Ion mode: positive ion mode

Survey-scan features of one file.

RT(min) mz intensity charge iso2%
0.15 186.970 9.1e1 - -
0.17 125.961 2.2e1 - -
0.20 158.962 6.9e1 - -
0.34 137.965 3.2e1 - -
0.34 114.958 3.0e1 - -
0.34 140.952 2.6e1 - -
0.42 114.960 2.6e1 - -
0.44 297.084 2.4e1 - -
0.48 142.990 4.3e1 - -
0.63 154.967 3.3e1 - -
0.63 297.081 3.0e1 - -
0.65 141.961 7.5e1 - -
0.66 117.960 3.1e1 - -
0.71 146.164 1.6e2 - -
0.71 239.966 1.1e2 - -
0.71 225.987 1.0e2 - -
0.71 413.871 1.0e2 - -
0.73 214.915 4.7e2 - -
0.73 458.853 3.8e2 - -
0.73 442.875 3.6e2 - -
0.73 182.961 3.5e2 - -
0.73 125.986 2.9e2 - -
0.73 223.988 2.8e2 - -
0.73 328.896 2.7e2 1 -
0.73 111.011 2.4e2 - -
0.73 112.007 2.2e2 - -
0.73 556.857 2.2e2 - -
0.73 344.874 1.9e2 - -
0.73 199.941 1.6e2 - -
0.73 200.940 1.5e2 - -
0.73 414.877 1.5e2 - -
0.73 444.876 1.4e2 - -
0.73 588.813 1.4e2 - -
0.73 474.830 1.3e2 - -
0.73 183.964 1.2e2 - -
0.73 426.898 1.0e2 - -
0.73 128.020 1.0e2 - -
0.73 702.788 9.0e1 - -
0.73 114.988 8.5e1 - -
0.73 151.035 7.4e1 - -
0.73 689.805 4.4e1 - -
0.73 130.965 4.4e1 - -
0.75 114.103 6.5e1 - -
0.82 213.073 1.2e3 - -
0.82 156.075 3.9e1 - -
0.83 156.079 8.5e1 - -
0.85 104.106 2.6e2 - -
0.87 115.085 5.2e1 - -
0.87 134.081 2.5e1 - -
0.88 159.074 4.5e2 - -
0.88 176.103 4.4e2 - -
0.92 234.016 1.3e3 1 18
0.92 342.130 6.0e2 - -
0.92 147.075 4.5e2 1 -
0.92 191.101 4.2e2 - -
0.92 197.067 2.3e2 - -
0.92 116.069 1.3e2 - -
0.92 203.148 7.8e1 - -
0.94 256.080 3.0e2 - -
0.94 124.038 1.5e2 - -
0.95 175.115 5.0e2 - -
0.97 130.049 2.6e2 - -
0.97 110.009 3.0e1 - -
1.00 118.087 4.9e1 - -
1.05 160.948 2.5e1 - -
1.09 283.128 3.3e1 - -
1.17 201.975 3.5e1 - -
1.19 176.107 7.0e1 - -
1.24 139.987 2.8e1 - -
1.28 118.085 5.7e1 - -
1.29 436.139 9.6e1 - -
1.29 114.958 2.8e1 - -
1.29 158.959 2.7e1 - -
1.31 124.040 3.0e1 - -
1.34 187.984 4.8e1 - -
1.38 169.035 4.6e1 - -
1.43 173.964 4.9e1 - -
1.43 214.988 2.3e1 - -
1.45 308.089 2.6e2 1 7
1.45 157.974 1.6e2 - -
1.45 159.969 8.3e1 - -
1.45 172.979 3.4e1 - -
1.45 155.972 3.3e1 - -
1.48 330.118 3.3e1 - -
1.50 139.989 3.0e1 - -
1.50 154.970 2.3e1 - -
1.53 145.954 9.7e1 - -
1.53 101.965 5.7e1 - -
1.53 455.152 2.9e1 - -
1.55 186.971 6.1e1 - -
1.58 493.970 6.9e1 - -
1.63 229.974 3.0e1 - -
1.63 297.078 2.8e1 - -
1.65 130.047 4.2e2 - -
1.67 187.986 2.3e1 - -
1.68 231.974 1.9e2 - -
1.68 315.009 1.3e2 - -
1.70 184.986 8.3e1 - -
1.70 213.964 4.1e1 - -
1.70 131.053 4.1e1 - -
1.72 436.136 1.8e2 1 13
1.72 454.145 1.6e2 - -
1.72 254.993 2.8e1 - -
1.72 142.994 2.6e1 - -
1.73 366.092 2.4e1 - -
1.75 143.959 2.0e2 - -
1.75 140.996 6.7e1 - -
1.75 270.092 4.1e1 - -
1.77 190.068 3.8e1 - -
1.77 140.953 2.9e1 - -
1.79 410.120 1.0e2 - -
1.80 332.129 8.3e2 1 -
1.82 526.067 6.4e1 - -
1.82 304.023 3.8e1 - -
1.84 342.100 4.1e2 - -
1.84 311.026 2.1e2 - -
1.84 238.055 1.9e2 - -
1.84 145.048 1.5e2 - -
1.84 466.109 1.5e2 - -
1.84 313.020 1.0e2 - -
1.84 527.062 9.4e1 - -
1.84 209.102 7.8e1 - -
1.84 231.083 7.2e1 - -
1.84 127.038 7.0e1 - -
1.84 427.077 5.1e1 - -
1.84 193.030 4.2e1 - -
1.84 396.140 3.2e1 - -
1.84 369.059 2.8e1 - -
1.84 281.054 2.4e1 - -
1.85 335.032 3.3e1 - -
1.87 613.156 1.6e2 - -
1.87 307.579 1.2e2 - -
1.89 139.989 3.4e1 - -
1.89 328.127 2.6e1 - -
1.94 132.102 1.5e2 - -
1.94 515.110 7.4e1 - -
1.94 101.965 5.8e1 - -
1.96 286.090 1.5e2 - -
1.96 268.102 7.1e1 - -
1.96 509.992 3.9e1 - -
1.97 507.987 7.0e1 - -
1.97 372.121 2.3e1 - -
1.99 192.051 3.5e1 - -
2.01 550.168 4.4e1 - -
2.02 132.100 1.8e2 1 -
2.02 366.130 1.8e2 - -
2.02 522.193 5.9e1 1 -
2.04 431.177 3.9e1 - -
2.06 392.110 1.3e2 - -
2.06 141.959 4.5e1 - -
2.09 436.136 5.0e1 - -
2.09 133.974 2.5e1 - -
2.11 142.990 2.5e1 - -
2.13 184.985 6.9e1 - -
2.13 468.159 3.6e1 - -
2.13 137.964 2.6e1 - -
2.14 140.992 5.2e1 - -
2.14 450.151 5.0e1 - -
2.16 314.180 2.3e1 - -
2.18 286.090 3.5e2 - -
2.18 176.971 4.6e1 - -
2.21 306.098 4.0e2 - -
2.21 297.080 2.4e1 - -
2.23 153.043 3.7e1 - -
2.28 103.057 6.4e1 - -
2.31 307.078 2.9e1 - -
2.33 146.060 8.7e1 - -
2.33 139.985 3.6e1 - -
2.38 154.969 3.7e1 - -
2.38 223.060 2.6e1 - -
2.38 113.963 2.5e1 - -
2.40 508.147 7.0e1 - -
2.41 140.953 3.9e1 - -
2.43 125.022 1.3e2 - -
2.48 133.977 2.5e1 - -
2.50 140.993 5.3e1 - -
2.50 109.026 2.5e1 - -
2.53 166.083 3.3e2 - -
2.53 120.080 1.6e2 - -
2.53 186.959 5.1e1 - -
2.57 145.050 3.9e1 - -
2.62 385.113 8.9e1 - -
2.64 351.018 1.8e2 - -
2.64 231.048 1.4e2 - -
2.64 127.037 1.2e2 - -
2.64 348.012 3.4e1 - -
2.67 504.165 7.0e1 - -
2.69 139.989 3.0e1 - -
2.70 182.963 2.6e1 - -
2.72 125.022 2.9e2 - -
2.72 157.975 3.2e1 - -
2.72 156.989 2.4e1 - -
2.74 139.986 3.1e1 - -
2.77 417.131 1.7e2 - -
2.77 221.087 3.5e1 - -
2.79 276.984 8.3e1 - -
2.79 278.981 3.4e1 - -
2.79 117.053 2.9e1 - -
2.87 186.957 4.5e1 - -
2.92 310.159 2.0e2 - -
2.92 137.967 2.7e1 - -
3.01 145.954 6.7e1 - -
3.04 140.991 5.9e1 - -
3.06 532.157 9.5e1 - -
3.09 477.979 5.2e2 - -
3.11 111.019 2.7e1 - -
3.13 114.055 6.7e1 - -
3.15 186.962 6.1e1 - -
3.15 310.160 3.1e1 - -
3.16 141.959 4.4e1 - -
3.18 113.964 2.9e1 - -
3.20 154.967 3.7e1 - -
3.20 137.963 3.5e1 - -
3.20 182.963 2.9e1 - -
3.20 125.964 2.5e1 - -
3.23 138.978 4.7e1 - -
3.25 139.987 2.8e1 - -
3.28 445.136 3.1e1 - -
3.30 176.969 3.2e1 - -
3.37 550.036 4.1e2 - -
3.37 252.106 3.9e2 - -
3.37 234.098 2.2e2 - -
3.37 202.125 2.1e2 - -
3.37 138.054 7.1e1 - -
3.38 145.051 2.4e1 - -
3.40 207.064 1.9e2 - -
3.40 225.075 1.0e2 - -
3.42 224.060 2.6e1 - -
3.49 154.965 3.0e1 - -
3.49 309.149 2.6e1 - -
3.49 142.991 2.6e1 - -
3.50 369.113 2.6e1 - -
3.52 154.968 3.5e1 - -
3.57 207.060 4.9e1 - -
3.59 137.965 3.2e1 - -
3.60 139.988 3.0e1 - -
3.62 133.975 2.7e1 - -
3.66 101.506 3.0e1 - -
3.67 125.022 3.5e1 - -
3.69 138.978 4.4e1 - -
3.69 696.285 3.2e1 - -
3.69 142.989 2.5e1 - -
3.72 364.014 9.0e1 - -
3.74 186.969 5.2e1 - -
3.76 140.990 4.8e1 - -
3.77 493.994 1.3e2 - -
3.77 774.219 3.8e1 - -
3.79 558.278 1.7e2 - -
3.81 225.073 8.2e2 - -
3.81 415.078 4.6e2 - -
3.81 667.111 3.3e2 - -
3.81 208.069 2.1e2 - -
3.81 386.118 1.9e2 - -
3.81 489.049 1.8e2 - -
3.81 226.079 1.4e2 - -
3.81 387.126 1.4e2 - -
3.81 665.105 1.1e2 - -
3.81 236.990 1.1e2 - -
3.81 495.992 4.7e1 - -
3.81 833.161 4.7e1 - -
3.81 278.028 4.3e1 - -
3.81 238.984 3.6e1 - -
3.83 176.968 1.3e2 - -
3.88 330.030 1.3e2 - -
3.89 720.330 2.1e2 - -
3.89 140.994 5.5e1 - -
3.89 111.018 3.7e1 - -
3.91 757.222 1.4e2 1 -
3.91 137.962 2.9e1 - -
3.94 207.062 5.9e2 - -
3.94 404.151 5.3e2 - -
3.94 225.074 4.0e2 - -
3.94 538.190 1.7e2 - -
3.94 667.108 1.5e2 - -
3.94 208.069 1.0e2 - -
3.94 176.970 1.0e2 - -
3.94 443.046 9.0e1 - -
3.94 409.110 8.1e1 - -
3.94 127.038 5.1e1 - -
3.96 611.157 3.1e3 1 9
3.96 449.106 2.4e2 - -
3.96 145.049 9.1e1 - -
3.96 219.990 6.3e1 - -
3.96 386.121 6.0e1 - -
3.96 224.065 3.5e1 - -
3.98 720.331 3.5e2 1 -
3.98 223.059 2.7e1 - -
4.03 137.965 3.1e1 - -
4.05 141.959 4.7e1 - -
4.06 758.223 1.5e2 - -
4.10 184.985 5.6e1 - -
4.10 140.991 4.8e1 - -
4.13 581.176 4.9e1 - -
4.17 133.976 3.6e1 - -
4.18 485.156 6.5e1 - -
4.18 806.327 6.1e1 - -
4.23 236.182 4.2e2 - -
4.23 433.110 2.3e2 - -
4.23 207.066 4.4e1 1 -
4.25 595.161 2.6e3 1 -
4.25 340.159 1.7e2 - -
4.25 127.038 1.1e2 - -
4.25 973.203 9.5e1 - -
4.25 376.043 4.6e1 - -
4.25 489.034 4.3e1 - -
4.25 190.028 4.2e1 - -
4.25 145.051 3.0e1 - -
4.28 449.105 5.4e2 - -
4.28 710.214 1.3e2 - -
4.28 546.054 1.1e2 - -
4.28 587.082 6.7e1 - -
4.32 141.960 5.1e1 - -
4.32 154.967 3.0e1 - -
4.34 741.219 3.8e1 - -
4.42 145.955 5.9e1 - -
4.44 139.989 3.0e1 - -
4.51 537.995 5.6e2 1 51
4.51 160.075 3.3e2 - -
4.51 237.068 1.4e2 - -
4.51 118.032 1.1e2 - -
4.52 506.005 8.5e1 - -
4.59 186.959 5.7e1 - -
4.59 100.013 4.4e1 - -
4.61 114.965 2.4e1 - -
4.64 574.274 3.2e1 - -
4.66 556.267 4.5e1 - -
4.69 322.988 6.5e1 - -
4.69 413.034 5.0e1 - -
4.69 140.992 4.9e1 - -
4.69 561.295 3.9e1 - -
4.71 558.276 2.2e3 1 9
4.71 590.267 1.2e2 - -
4.71 606.261 7.5e1 1 -
4.71 557.270 5.9e1 - -
4.71 556.258 4.8e1 - -
4.71 410.026 3.8e1 - -
4.73 145.952 5.6e1 - -
4.76 188.109 1.2e2 - -
4.76 111.017 5.2e1 - -
4.78 140.954 4.6e1 - -
4.81 139.988 3.6e1 - -
4.83 542.183 3.7e1 - -
4.85 512.205 1.6e2 - -
4.85 114.969 2.5e1 - -
4.88 207.064 3.2e2 - -
4.88 353.016 3.9e1 - -
4.88 182.965 2.7e1 - -
4.96 182.188 4.0e2 - -
4.96 186.960 4.0e1 - -
5.00 526.006 4.8e1 - -
5.02 552.009 1.4e3 1 55
5.02 416.133 7.2e2 - -
5.02 132.046 4.4e2 - -
5.02 105.033 1.3e2 - -
5.02 545.011 5.8e1 - -
5.02 474.047 5.7e1 - -
5.02 557.011 5.5e1 - -
5.02 114.038 4.9e1 - -
5.07 141.959 5.5e1 - -
5.08 537.116 4.6e1 - -
5.08 182.959 2.7e1 - -
5.10 458.215 1.2e2 - -
5.10 154.966 3.1e1 - -
5.13 140.950 4.2e1 - -
5.15 140.993 4.7e1 - -
5.15 127.039 2.3e1 - -
5.17 140.990 5.9e1 - -
5.19 714.196 4.4e1 - -
5.24 154.968 3.4e1 - -
5.27 520.023 6.2e2 1 62
5.27 222.097 3.4e2 - -
5.27 238.094 2.9e1 - -
5.29 124.112 6.5e1 - -
5.29 536.024 3.5e1 - -
5.29 156.083 2.3e1 - -
5.32 182.962 2.8e1 - -
5.36 465.121 2.7e1 - -
5.42 207.064 3.2e1 - -
5.44 137.966 3.7e1 - -
5.46 140.952 5.3e1 - -
5.46 128.951 2.3e1 - -
5.53 139.987 3.8e1 - -
5.53 114.963 2.4e1 - -
5.59 101.009 3.5e1 - -
5.64 128.950 2.2e1 - -
5.66 192.141 1.0e2 - -
5.66 141.959 5.4e1 - -
5.66 140.994 5.3e1 - -
5.68 202.124 2.6e2 - -
5.68 112.015 2.4e1 - -
5.70 133.975 5.5e1 - -
5.71 551.122 8.4e1 - -
5.73 111.017 4.8e1 - -
5.73 592.173 3.3e1 - -
5.75 369.114 1.4e2 - -
5.76 145.954 6.5e1 - -
5.78 135.970 2.3e1 - -
5.82 191.145 2.9e1 - -
5.83 101.965 4.5e1 - -
5.85 551.123 6.0e1 - -
